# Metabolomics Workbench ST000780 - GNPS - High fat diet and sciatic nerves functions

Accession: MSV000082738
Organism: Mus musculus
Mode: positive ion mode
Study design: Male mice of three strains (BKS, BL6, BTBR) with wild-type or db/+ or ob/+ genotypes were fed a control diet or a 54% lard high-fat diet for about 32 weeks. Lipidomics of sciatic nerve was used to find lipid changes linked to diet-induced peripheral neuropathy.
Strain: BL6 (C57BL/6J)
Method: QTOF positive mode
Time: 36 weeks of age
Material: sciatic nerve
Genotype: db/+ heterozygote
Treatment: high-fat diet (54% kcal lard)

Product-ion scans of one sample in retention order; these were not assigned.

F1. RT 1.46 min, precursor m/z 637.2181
```
59.062 = 150
89.064 = 15
133.084 = 19
292.232 = 24
293.242 = 18
517.347 = 16
620.426 = 55
620.447 = 53
635.199 = 13
637.219 = 1000
```

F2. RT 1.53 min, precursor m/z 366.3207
```
88.077 = 149
89.061 = 267
133.086 = 344
149.025 = 97
151.094 = 276
195.123 = 941
279.092 = 603
349.239 = 99
349.298 = 1000
349.323 = 111
```

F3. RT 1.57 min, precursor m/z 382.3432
```
59.062 = 713
59.066 = 177
109.105 = 120
149.024 = 328
195.031 = 161
277.987 = 192
347.185 = 1000
365.206 = 439
365.229 = 366
382.343 = 932
```

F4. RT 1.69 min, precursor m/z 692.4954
```
89.063 = 18
177.119 = 20
184.074 = 17
261.222 = 45
305.250 = 56
497.336 = 21
498.341 = 30
518.319 = 115
675.464 = 134
692.494 = 1000
```

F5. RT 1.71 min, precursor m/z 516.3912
```
133.086 = 82
165.090 = 96
209.124 = 51
261.230 = 64
305.255 = 31
359.207 = 213
359.234 = 50
499.360 = 445
514.735 = 50
516.392 = 1000
```

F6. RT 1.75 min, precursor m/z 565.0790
```
116.971 = 39
195.036 = 298
268.948 = 47
329.015 = 100
353.043 = 54
371.054 = 1000
417.154 = 78
427.341 = 60
529.882 = 33
565.077 = 131
```

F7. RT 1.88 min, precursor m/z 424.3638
```
89.060 = 154
133.086 = 252
177.111 = 62
239.149 = 1000
407.336 = 640
```

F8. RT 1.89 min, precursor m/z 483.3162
```
195.034 = 145
235.147 = 215
319.192 = 184
332.150 = 179
339.285 = 159
340.295 = 216
342.294 = 585
465.318 = 132
466.217 = 202
483.315 = 1000
```

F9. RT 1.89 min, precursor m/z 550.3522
```
119.086 = 63
133.063 = 19
184.073 = 512
207.062 = 19
237.162 = 34
341.140 = 19
399.181 = 85
491.254 = 19
533.272 = 275
550.350 = 1000
```

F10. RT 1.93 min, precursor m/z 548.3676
```
116.968 = 41
119.084 = 28
184.073 = 556
195.035 = 380
428.026 = 31
488.205 = 22
489.239 = 114
530.370 = 22
531.276 = 73
548.368 = 1000
```

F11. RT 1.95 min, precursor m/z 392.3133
```
113.059 = 38
149.023 = 34
192.140 = 28
206.157 = 24
207.162 = 26
262.177 = 89
276.193 = 289
357.291 = 24
374.303 = 173
392.313 = 1000
```

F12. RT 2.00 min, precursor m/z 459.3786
```
59.063 = 487
59.087 = 26
283.286 = 32
301.099 = 25
338.967 = 34
371.190 = 92
399.267 = 101
401.198 = 38
401.354 = 29
459.376 = 1000
```

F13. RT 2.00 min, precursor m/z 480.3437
```
308.293 = 96
339.289 = 1000
419.253 = 62
462.297 = 307
```

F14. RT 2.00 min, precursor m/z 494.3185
```
116.969 = 116
134.980 = 42
195.036 = 1000
282.279 = 55
494.321 = 197
```

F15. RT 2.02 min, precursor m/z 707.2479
```
232.980 = 90
324.903 = 164
427.009 = 901
445.019 = 130
513.207 = 300
532.324 = 102
532.349 = 156
533.341 = 265
661.220 = 91
707.248 = 1000
```

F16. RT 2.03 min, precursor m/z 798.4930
```
457.197 = 402
457.225 = 65
518.261 = 917
798.498 = 1000
```

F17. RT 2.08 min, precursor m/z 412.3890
```
59.063 = 853
100.113 = 142
228.198 = 46
232.981 = 95
293.002 = 123
324.326 = 51
352.043 = 42
354.321 = 37
395.289 = 52
412.387 = 1000
```

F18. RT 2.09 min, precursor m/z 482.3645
```
89.061 = 150
133.086 = 246
177.112 = 130
195.122 = 31
239.150 = 34
283.175 = 1000
465.377 = 301
```

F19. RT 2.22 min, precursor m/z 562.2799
```
161.963 = 47
441.209 = 762
459.220 = 83
502.259 = 1000
562.284 = 316
```

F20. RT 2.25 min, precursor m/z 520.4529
```
59.073 = 28
100.112 = 188
104.120 = 50
184.071 = 167
195.028 = 112
307.193 = 43
460.201 = 172
503.252 = 55
503.290 = 207
520.458 = 1000
```

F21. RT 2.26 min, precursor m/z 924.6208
```
195.122 = 235
377.327 = 476
394.349 = 1000
531.275 = 35
924.615 = 82
```

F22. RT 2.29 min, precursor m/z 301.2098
```
132.929 = 28
180.978 = 150
188.992 = 25
206.196 = 9
241.007 = 28
283.278 = 52
283.295 = 15
284.084 = 15
284.289 = 20
301.212 = 1000
```

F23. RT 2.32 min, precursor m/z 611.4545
```
195.034 = 51
295.194 = 1000
313.206 = 181
355.219 = 91
483.283 = 62
490.229 = 59
491.223 = 103
551.433 = 720
569.461 = 60
611.455 = 317
```

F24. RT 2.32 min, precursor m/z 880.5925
```
119.086 = 57
151.096 = 47
333.303 = 40
350.327 = 103
397.196 = 47
397.213 = 37
531.272 = 1000
548.297 = 400
880.591 = 157
```

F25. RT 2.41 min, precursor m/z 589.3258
```
59.063 = 155
459.300 = 19
531.282 = 7
587.442 = 9
589.325 = 1000
```

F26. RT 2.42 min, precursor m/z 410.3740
```
59.062 = 569
149.023 = 470
167.034 = 66
172.143 = 30
261.144 = 61
279.157 = 51
352.333 = 38
393.220 = 67
393.319 = 73
410.372 = 1000
```

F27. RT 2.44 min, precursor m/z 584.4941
```
89.061 = 123
133.086 = 261
177.112 = 161
221.139 = 38
283.174 = 38
327.200 = 57
371.228 = 1000
567.444 = 139
```

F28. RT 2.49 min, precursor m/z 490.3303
```
195.039 = 14
275.269 = 13
318.316 = 151
336.325 = 114
341.302 = 13
410.349 = 12
416.288 = 46
455.338 = 20
472.318 = 121
490.329 = 1000
```

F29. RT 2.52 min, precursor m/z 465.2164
```
195.034 = 198
220.123 = 380
223.147 = 263
235.147 = 859
237.162 = 230
293.295 = 243
311.313 = 322
331.147 = 1000
361.207 = 345
405.225 = 241
```

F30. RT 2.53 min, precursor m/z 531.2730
```
119.087 = 478
133.065 = 177
184.075 = 91
263.129 = 87
337.240 = 178
397.205 = 71
411.186 = 138
428.286 = 89
472.304 = 125
531.271 = 1000
```

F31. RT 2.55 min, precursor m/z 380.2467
```
81.019 = 117
94.026 = 104
150.090 = 130
178.119 = 109
193.141 = 559
222.146 = 552
238.144 = 149
321.208 = 1000
334.267 = 172
339.222 = 100
```

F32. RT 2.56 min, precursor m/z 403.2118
```
59.062 = 20
195.040 = 61
209.072 = 63
217.014 = 77
276.187 = 14
282.968 = 59
321.208 = 156
343.191 = 202
385.304 = 34
403.211 = 1000
```

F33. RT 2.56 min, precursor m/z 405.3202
```
59.064 = 163
95.090 = 124
100.114 = 296
195.032 = 1000
313.259 = 150
313.270 = 770
387.282 = 416
387.313 = 737
388.272 = 250
405.317 = 596
```

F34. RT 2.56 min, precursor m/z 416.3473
```
59.063 = 897
119.086 = 45
199.072 = 38
297.279 = 55
304.085 = 36
371.218 = 35
399.239 = 68
399.255 = 178
399.325 = 55
416.347 = 1000
```

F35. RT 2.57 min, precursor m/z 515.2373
```
146.874 = 17
148.889 = 39
195.038 = 15
232.982 = 292
250.990 = 71
305.236 = 12
321.229 = 32
321.244 = 29
411.210 = 58
515.233 = 1000
```

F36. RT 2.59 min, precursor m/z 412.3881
```
59.062 = 621
100.113 = 242
217.019 = 149
218.019 = 103
232.982 = 120
293.007 = 110
352.039 = 91
353.274 = 31
376.321 = 140
412.389 = 1000
```

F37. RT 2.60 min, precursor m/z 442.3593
```
59.062 = 84
321.208 = 286
322.212 = 1000
340.224 = 102
354.332 = 68
382.236 = 204
407.257 = 76
442.364 = 190
```

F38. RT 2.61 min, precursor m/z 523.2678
```
59.063 = 185
184.079 = 157
280.170 = 60
403.209 = 800
403.257 = 54
427.009 = 74
427.195 = 55
463.168 = 96
505.346 = 60
523.274 = 1000
```

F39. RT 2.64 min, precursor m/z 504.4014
```
195.006 = 44
341.305 = 157
443.247 = 145
443.265 = 89
461.260 = 1000
504.405 = 894
```

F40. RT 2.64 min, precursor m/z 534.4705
```
83.088 = 21
100.113 = 123
119.087 = 31
120.091 = 70
239.149 = 33
414.163 = 19
435.361 = 39
439.155 = 40
517.231 = 43
534.473 = 1000
```

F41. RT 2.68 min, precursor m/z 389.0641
```
116.968 = 306
134.977 = 35
195.036 = 1000
371.054 = 219
389.062 = 80
```

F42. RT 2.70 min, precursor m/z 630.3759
```
100.113 = 118
119.086 = 151
133.065 = 36
263.127 = 58
307.116 = 22
397.203 = 82
411.177 = 44
531.272 = 690
630.377 = 1000
```

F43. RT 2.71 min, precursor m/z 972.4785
```
581.243 = 163
637.303 = 1000
654.331 = 233
972.478 = 162
```

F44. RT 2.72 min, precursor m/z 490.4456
```
100.113 = 60
295.194 = 161
296.195 = 465
314.211 = 90
369.231 = 42
370.233 = 92
429.255 = 71
430.252 = 1000
431.254 = 67
490.445 = 225
```

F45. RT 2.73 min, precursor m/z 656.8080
```
527.185 = 92
581.233 = 77
582.242 = 81
583.245 = 389
584.247 = 37
637.298 = 173
639.309 = 1000
640.311 = 90
654.325 = 40
656.807 = 51
```

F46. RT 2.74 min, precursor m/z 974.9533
```
581.240 = 165
637.303 = 1000
638.310 = 126
639.295 = 37
640.312 = 63
654.325 = 209
655.334 = 38
659.282 = 744
966.441 = 73
974.955 = 449
```

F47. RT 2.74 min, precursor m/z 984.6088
```
581.239 = 114
637.302 = 1000
654.329 = 530
984.602 = 53
```

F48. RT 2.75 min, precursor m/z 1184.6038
```
397.200 = 52
531.272 = 1000
548.294 = 128
637.307 = 119
654.335 = 46
659.277 = 173
853.319 = 53
854.294 = 53
854.332 = 38
1184.594 = 293
```

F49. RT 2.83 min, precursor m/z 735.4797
```
295.194 = 233
313.207 = 35
313.272 = 39
369.231 = 104
387.238 = 120
405.209 = 78
607.457 = 123
625.466 = 213
699.507 = 237
735.478 = 1000
```

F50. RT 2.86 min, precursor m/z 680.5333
```
313.273 = 422
314.277 = 618
315.279 = 377
331.284 = 583
332.287 = 955
333.288 = 549
349.315 = 460
350.259 = 985
350.318 = 347
515.395 = 1000
```

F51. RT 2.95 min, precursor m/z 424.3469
```
121.102 = 59
149.023 = 92
203.179 = 61
217.196 = 55
239.148 = 225
297.259 = 156
308.298 = 49
315.270 = 368
389.302 = 159
407.317 = 1000
```

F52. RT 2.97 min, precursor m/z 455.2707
```
85.032 = 32
232.996 = 45
321.210 = 1000
335.221 = 36
339.222 = 105
395.247 = 268
455.264 = 699
```

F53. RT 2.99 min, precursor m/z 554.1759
```
207.032 = 91
223.063 = 224
267.000 = 220
281.051 = 269
297.085 = 54
355.069 = 719
371.101 = 1000
519.137 = 71
537.150 = 75
554.173 = 212
```

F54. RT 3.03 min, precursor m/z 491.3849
```
89.062 = 102
133.086 = 125
295.191 = 70
321.211 = 337
362.224 = 258
448.275 = 430
448.293 = 344
455.265 = 463
482.851 = 536
491.384 = 1000
```

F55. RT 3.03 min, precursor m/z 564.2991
```
161.964 = 53
236.005 = 47
309.285 = 57
443.222 = 736
461.236 = 196
504.273 = 1000
522.301 = 46
564.292 = 388
```

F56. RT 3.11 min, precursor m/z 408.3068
```
81.020 = 147
178.120 = 78
206.151 = 93
220.167 = 66
221.175 = 646
250.178 = 1000
266.172 = 366
362.304 = 200
406.293 = 208
408.308 = 697
```

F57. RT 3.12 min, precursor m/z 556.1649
```
223.062 = 120
225.062 = 122
281.052 = 114
355.072 = 226
357.072 = 433
371.100 = 333
372.103 = 276
373.098 = 1000
539.250 = 262
556.171 = 334
```

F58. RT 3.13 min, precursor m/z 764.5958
```
221.175 = 265
250.178 = 245
266.173 = 112
362.303 = 102
406.292 = 81
408.310 = 1000
764.598 = 130
```

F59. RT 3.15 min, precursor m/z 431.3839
```
116.969 = 242
173.131 = 100
195.035 = 756
211.170 = 66
228.190 = 110
237.083 = 1000
244.188 = 190
312.299 = 120
321.207 = 177
431.385 = 795
```

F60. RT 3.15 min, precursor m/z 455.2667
```
321.209 = 1000
339.221 = 107
395.244 = 208
455.268 = 540
```

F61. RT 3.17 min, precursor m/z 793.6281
```
220.166 = 75
221.176 = 278
250.180 = 215
266.171 = 174
406.297 = 101
408.309 = 1000
415.215 = 103
437.188 = 137
689.504 = 79
793.616 = 222
```

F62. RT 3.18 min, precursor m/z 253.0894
```
59.063 = 389
116.968 = 585
134.979 = 50
152.987 = 31
195.036 = 1000
```

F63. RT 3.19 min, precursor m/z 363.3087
```
57.070 = 35
149.025 = 35
253.253 = 49
254.257 = 207
289.275 = 45
327.288 = 27
328.292 = 699
345.300 = 30
346.304 = 403
363.309 = 1000
```

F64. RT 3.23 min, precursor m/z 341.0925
```
59.060 = 56
147.100 = 50
152.061 = 38
171.055 = 81
229.040 = 117
251.042 = 82
323.224 = 459
323.241 = 65
326.239 = 75
341.097 = 1000
```

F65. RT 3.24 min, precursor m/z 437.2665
```
59.062 = 722
149.025 = 166
256.962 = 877
316.986 = 107
377.059 = 59
402.329 = 121
420.302 = 62
420.441 = 185
437.262 = 1000
```

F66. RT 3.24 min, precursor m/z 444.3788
```
59.063 = 472
100.113 = 488
310.214 = 447
323.224 = 340
324.229 = 1000
341.217 = 47
342.234 = 117
383.239 = 66
384.253 = 262
444.379 = 954
```

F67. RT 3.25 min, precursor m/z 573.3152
```
116.969 = 116
119.086 = 157
133.106 = 144
161.130 = 146
195.036 = 1000
217.017 = 635
379.291 = 182
532.229 = 501
556.308 = 106
573.314 = 505
```

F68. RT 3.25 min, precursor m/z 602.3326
```
217.020 = 292
221.182 = 299
250.177 = 191
266.171 = 197
408.313 = 1000
481.218 = 705
482.191 = 176
482.223 = 507
542.266 = 140
584.397 = 558
```

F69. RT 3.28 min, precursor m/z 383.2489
```
323.224 = 1000
341.239 = 122
383.248 = 168
```

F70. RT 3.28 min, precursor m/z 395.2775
```
100.115 = 8
140.985 = 19
149.018 = 13
195.040 = 52
201.045 = 143
219.055 = 20
281.183 = 18
335.050 = 29
377.342 = 10
395.276 = 1000
```

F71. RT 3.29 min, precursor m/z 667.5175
```
309.209 = 196
323.225 = 336
327.220 = 48
341.237 = 47
383.252 = 75
563.270 = 15
607.499 = 240
607.545 = 13
667.516 = 1000
```

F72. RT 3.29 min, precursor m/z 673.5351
```
329.242 = 1000
367.281 = 134
389.266 = 50
673.529 = 393
```

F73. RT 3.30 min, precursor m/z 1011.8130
```
309.208 = 56
667.514 = 1000
727.535 = 106
951.803 = 46
1011.805 = 748
```

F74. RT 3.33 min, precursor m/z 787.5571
```
309.209 = 174
383.248 = 81
401.193 = 180
401.260 = 79
402.204 = 156
443.265 = 1000
635.492 = 109
667.515 = 240
727.544 = 303
787.562 = 748
```

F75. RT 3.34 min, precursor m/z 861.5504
```
232.980 = 57
325.026 = 81
503.237 = 323
517.252 = 623
577.274 = 671
676.606 = 29
801.532 = 175
861.544 = 1000
```

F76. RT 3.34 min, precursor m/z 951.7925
```
309.212 = 43
323.229 = 40
341.239 = 43
565.357 = 152
566.370 = 169
607.497 = 53
666.313 = 45
667.515 = 1000
951.779 = 251
```

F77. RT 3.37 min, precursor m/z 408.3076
```
81.020 = 166
164.104 = 70
178.120 = 88
206.152 = 110
220.167 = 97
221.175 = 806
250.178 = 1000
266.173 = 284
362.303 = 212
408.309 = 465
```

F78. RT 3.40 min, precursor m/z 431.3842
```
116.968 = 242
134.977 = 64
161.038 = 128
181.157 = 70
193.154 = 76
195.036 = 805
228.195 = 104
237.083 = 1000
244.184 = 118
431.381 = 889
```

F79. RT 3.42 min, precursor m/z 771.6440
```
193.156 = 125
209.152 = 78
209.161 = 26
228.189 = 435
244.195 = 338
771.640 = 1000
```

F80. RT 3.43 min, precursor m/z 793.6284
```
206.152 = 42
220.167 = 54
221.175 = 347
250.179 = 285
266.169 = 226
362.306 = 117
408.305 = 1000
608.529 = 34
733.289 = 50
793.624 = 672
```

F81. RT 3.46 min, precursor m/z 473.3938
```
59.064 = 81
88.077 = 689
116.970 = 92
195.035 = 422
201.048 = 26
237.079 = 155
279.092 = 260
413.257 = 59
456.282 = 62
473.391 = 1000
```

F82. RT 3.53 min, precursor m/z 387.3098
```
100.111 = 330
101.117 = 184
116.968 = 79
193.021 = 204
195.034 = 402
215.035 = 54
313.264 = 190
313.276 = 1000
327.081 = 397
369.304 = 281
```

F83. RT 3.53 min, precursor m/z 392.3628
```
59.063 = 1000
71.088 = 65
113.059 = 83
149.024 = 581
150.027 = 327
271.938 = 116
280.156 = 109
293.109 = 54
320.913 = 37
392.364 = 564
```

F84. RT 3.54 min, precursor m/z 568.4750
```
59.073 = 62
89.062 = 42
133.083 = 41
184.074 = 36
313.305 = 174
510.296 = 40
551.452 = 561
568.475 = 1000
```

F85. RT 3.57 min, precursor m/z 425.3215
```
89.060 = 12
161.132 = 16
195.036 = 78
240.150 = 13
304.986 = 14
365.323 = 349
365.346 = 44
425.321 = 1000
```

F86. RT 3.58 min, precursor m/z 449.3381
```
59.062 = 625
116.967 = 134
195.038 = 185
254.991 = 112
255.008 = 123
342.311 = 491
414.333 = 469
431.036 = 224
432.340 = 688
449.339 = 1000
```

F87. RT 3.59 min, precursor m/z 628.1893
```
223.064 = 216
266.997 = 167
281.050 = 164
341.013 = 206
355.070 = 1000
371.101 = 992
429.087 = 220
445.113 = 280
587.218 = 106
593.161 = 131
```

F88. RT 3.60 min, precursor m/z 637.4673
```
89.062 = 25
133.087 = 53
177.113 = 31
397.259 = 35
576.411 = 21
577.322 = 30
581.236 = 28
581.259 = 28
628.956 = 127
637.468 = 1000
```

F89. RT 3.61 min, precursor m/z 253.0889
```
59.062 = 401
88.936 = 32
116.968 = 687
134.978 = 56
195.036 = 1000
253.090 = 89
```

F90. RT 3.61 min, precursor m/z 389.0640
```
116.968 = 296
134.979 = 41
195.036 = 1000
371.054 = 177
389.063 = 62
```

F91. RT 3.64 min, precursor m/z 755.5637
```
323.224 = 294
381.289 = 142
397.271 = 352
415.276 = 228
480.277 = 364
498.286 = 300
663.527 = 275
681.533 = 254
738.530 = 135
755.565 = 1000
```

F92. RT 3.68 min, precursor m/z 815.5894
```
323.226 = 279
397.260 = 126
415.272 = 68
457.284 = 1000
663.527 = 101
681.531 = 102
755.567 = 422
815.589 = 982
```

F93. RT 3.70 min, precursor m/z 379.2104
```
71.089 = 71
138.131 = 56
149.022 = 85
268.266 = 169
269.278 = 121
270.281 = 128
342.306 = 182
343.310 = 180
344.313 = 1000
362.323 = 798
```

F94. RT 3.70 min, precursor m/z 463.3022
```
104.992 = 125
137.014 = 56
329.243 = 210
341.996 = 36
381.297 = 1000
403.276 = 210
```

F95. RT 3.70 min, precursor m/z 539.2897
```
398.356 = 56
405.220 = 42
405.233 = 229
479.266 = 1000
539.294 = 63
```

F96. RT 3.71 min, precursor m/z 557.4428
```
131.001 = 39
223.048 = 78
245.158 = 125
323.225 = 328
341.236 = 41
341.300 = 74
378.289 = 1000
415.271 = 130
557.442 = 739
```

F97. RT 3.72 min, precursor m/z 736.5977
```
341.305 = 303
342.308 = 391
343.311 = 243
359.315 = 376
360.319 = 588
361.322 = 352
377.345 = 321
378.289 = 1000
378.346 = 258
557.443 = 990
```

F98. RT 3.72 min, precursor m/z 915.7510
```
378.289 = 458
557.442 = 1000
557.947 = 36
736.596 = 241
```

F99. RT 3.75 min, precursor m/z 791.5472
```
323.225 = 189
341.236 = 22
397.262 = 92
415.273 = 97
433.237 = 74
606.551 = 32
663.522 = 147
681.533 = 203
755.564 = 304
791.544 = 1000
```

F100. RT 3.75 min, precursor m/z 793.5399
```
323.227 = 141
397.262 = 85
415.273 = 64
435.236 = 52
663.518 = 102
665.532 = 45
681.532 = 120
755.567 = 165
757.570 = 72
793.542 = 1000
```

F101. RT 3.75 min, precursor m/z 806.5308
```
181.953 = 173
338.203 = 73
341.307 = 65
412.234 = 55
448.210 = 1000
678.498 = 67
696.501 = 39
752.527 = 93
770.542 = 216
789.547 = 33
```

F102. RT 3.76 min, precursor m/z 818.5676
```
323.226 = 133
341.237 = 19
397.261 = 51
460.258 = 588
755.574 = 36
756.568 = 34
818.565 = 1000
```

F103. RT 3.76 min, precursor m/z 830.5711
```
338.201 = 193
341.302 = 69
412.236 = 86
454.250 = 111
472.259 = 648
678.497 = 158
696.510 = 179
752.534 = 155
770.542 = 1000
830.566 = 563
```

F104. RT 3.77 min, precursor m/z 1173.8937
```
457.281 = 257
755.566 = 205
815.589 = 1000
1173.893 = 43
```

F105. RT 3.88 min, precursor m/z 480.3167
```
207.029 = 262
223.066 = 226
281.049 = 483
339.292 = 544
371.099 = 295
445.281 = 1000
445.370 = 236
463.129 = 233
463.295 = 198
480.318 = 932
```

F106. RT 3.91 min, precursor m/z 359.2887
```
57.072 = 58
71.087 = 53
95.087 = 50
97.102 = 40
267.270 = 233
285.281 = 68
341.304 = 1000
```

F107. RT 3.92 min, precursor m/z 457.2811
```
323.225 = 1000
341.236 = 142
397.261 = 159
457.283 = 872
```

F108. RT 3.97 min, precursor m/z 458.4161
```
100.113 = 749
295.173 = 45
323.226 = 323
324.228 = 1000
342.239 = 98
397.986 = 47
398.269 = 236
440.278 = 86
441.314 = 50
458.419 = 408
```

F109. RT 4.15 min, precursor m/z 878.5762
```
415.182 = 121
471.233 = 133
527.302 = 156
581.240 = 121
619.278 = 63
637.300 = 102
693.359 = 200
731.404 = 77
749.420 = 209
878.576 = 1000
```

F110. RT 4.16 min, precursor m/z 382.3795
```
59.063 = 1000
88.076 = 47
100.113 = 40
266.280 = 33
323.224 = 54
347.183 = 66
365.299 = 115
382.381 = 446
```

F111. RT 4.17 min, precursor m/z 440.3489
```
89.060 = 140
100.116 = 94
107.069 = 161
303.287 = 1000
310.031 = 110
381.292 = 396
405.262 = 126
423.320 = 128
423.328 = 64
440.354 = 777
```

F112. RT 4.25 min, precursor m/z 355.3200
```
57.073 = 141
88.078 = 112
103.074 = 97
190.911 = 99
195.032 = 100
217.011 = 106
321.313 = 171
338.334 = 941
338.348 = 264
355.318 = 1000
```

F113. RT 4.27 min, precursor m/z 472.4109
```
59.063 = 555
100.112 = 157
338.245 = 147
412.276 = 38
412.293 = 100
413.271 = 176
454.250 = 79
470.896 = 27
472.410 = 1000
```

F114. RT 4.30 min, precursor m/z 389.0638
```
116.968 = 276
134.980 = 33
195.035 = 1000
371.053 = 233
389.066 = 79
```

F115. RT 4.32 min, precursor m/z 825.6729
```
175.132 = 86
233.179 = 58
291.217 = 48
541.394 = 1000
808.647 = 335
825.675 = 691
```

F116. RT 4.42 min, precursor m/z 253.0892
```
59.063 = 480
88.938 = 37
116.968 = 807
134.978 = 58
195.036 = 1000
253.089 = 114
```

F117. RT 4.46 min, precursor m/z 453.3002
```
59.061 = 23
253.147 = 129
259.066 = 278
436.356 = 170
453.302 = 1000
```

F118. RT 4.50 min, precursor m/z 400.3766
```
58.071 = 24
59.066 = 40
88.079 = 77
89.079 = 36
98.098 = 20
116.107 = 132
199.072 = 30
325.306 = 117
325.317 = 23
400.375 = 1000
```
